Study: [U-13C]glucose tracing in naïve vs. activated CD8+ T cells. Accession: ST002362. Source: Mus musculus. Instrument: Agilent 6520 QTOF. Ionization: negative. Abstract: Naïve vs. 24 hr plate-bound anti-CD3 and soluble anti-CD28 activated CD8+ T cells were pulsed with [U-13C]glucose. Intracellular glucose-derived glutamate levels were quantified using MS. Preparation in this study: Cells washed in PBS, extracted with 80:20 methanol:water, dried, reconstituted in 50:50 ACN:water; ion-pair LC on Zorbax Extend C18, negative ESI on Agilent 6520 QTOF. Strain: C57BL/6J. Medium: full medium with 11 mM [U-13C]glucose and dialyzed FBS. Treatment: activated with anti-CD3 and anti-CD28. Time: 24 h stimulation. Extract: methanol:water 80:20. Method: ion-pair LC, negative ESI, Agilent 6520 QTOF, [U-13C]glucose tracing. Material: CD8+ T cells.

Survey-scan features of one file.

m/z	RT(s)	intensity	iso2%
680.749	391	5.9e3	-
448.839	391	9.3e3	-
544.774	391	5.3e3	-
164.957	391	5.8e4	-
426.856	391	9.4e3	-
522.792	391	9.2e3	-
710.737	391	5.4e3	-
284.915	392	2.4e4	-
784.692	392	5.8e3	-
500.810	392	1.3e4	-
642.751	392	9.4e3	-
620.768	392	1.5e4	-
762.710	392	1.1e4	-
266.905	392	6.8e3	-
549.799	392	5.0e3	-
478.828	392	1.7e4	-
1033.988	392	7.7e3	-
404.874	392	7.6e3	-
658.766	392	6.7e3	-
882.668	392	5.3e3	-
598.786	393	2.1e4	-
740.727	393	1.3e4	-
358.869	393	1.0e4	-
221.053	393	5.9e4	-
223.050	393	1.9e4	-
718.745	393	1.6e4	-
838.704	393	9.3e3	-
860.686	393	7.0e3	-
647.777	393	5.8e3	-
636.785	393	9.1e3	-
516.826	393	7.2e3	-
527.817	393	6.9e3	-
587.797	393	6.7e3	-
756.743	393	6.6e3	-
816.723	393	2.3e4	-
936.683	393	1.1e4	-
876.703	393	5.5e3	-
996.661	393	5.1e3	-
216.929	394	8.1e4	-
198.918	394	2.5e4	-
210.963	394	1.3e4	-
554.834	394	6.5e4	-
674.797	394	5.2e4	3
794.759	394	3.5e4	-
914.721	394	2.4e4	-
723.786	394	1.2e4	-
783.768	394	1.1e4	-
843.749	394	1.0e4	-
903.730	394	9.7e3	-
296.898	394	8.2e3	-
963.712	394	7.9e3	-
1023.693	394	6.8e3	-
1012.700	394	6.0e3	-
194.948	394	4.7e5	1
96.970	394	4.1e5	1
176.937	394	2.6e5	-
314.910	394	1.1e5	2
434.872	394	6.9e4	-
78.959	394	5.9e4	-
663.805	394	1.4e4	-
603.825	394	1.1e4	-
412.889	394	1.0e4	-
892.739	394	7.4e3	-
1017.996	394	6.4e3	-
112.022	395	5.4e3	-
292.071	395	1.0e5	-
111.019	395	1.7e4	-
231.081	395	1.4e4	-
191.020	395	1.3e4	-
296.083	395	8.6e3	-
285.057	395	7.3e3	-
291.064	395	5.2e3	-
193.026	395	3.9e4	-
196.036	395	1.2e4	-
197.040	395	5.3e3	-
221.053	396	8.9e4	-
223.050	396	2.9e4	-
478.827	396	7.6e3	-
718.746	396	6.8e3	-
220.050	396	5.0e3	-
598.786	396	7.2e3	-
284.916	396	9.6e3	-
232.944	398	5.5e3	-
955.972	398	5.5e3	-
248.961	399	5.4e3	-
154.928	399	5.1e3	-
68.996	399	4.1e4	-
385.963	400	6.8e3	-
287.986	400	5.7e3	-
195.033	401	1.7e4	-
268.011	401	8.9e3	-
193.026	401	3.5e4	-
266.004	401	2.1e4	-
191.019	401	1.1e4	-
196.036	401	1.0e4	-
246.029	401	1.0e4	-
244.022	401	2.4e4	-
315.081	401	1.9e4	-
317.088	401	1.6e4	-
319.094	401	1.2e4	-
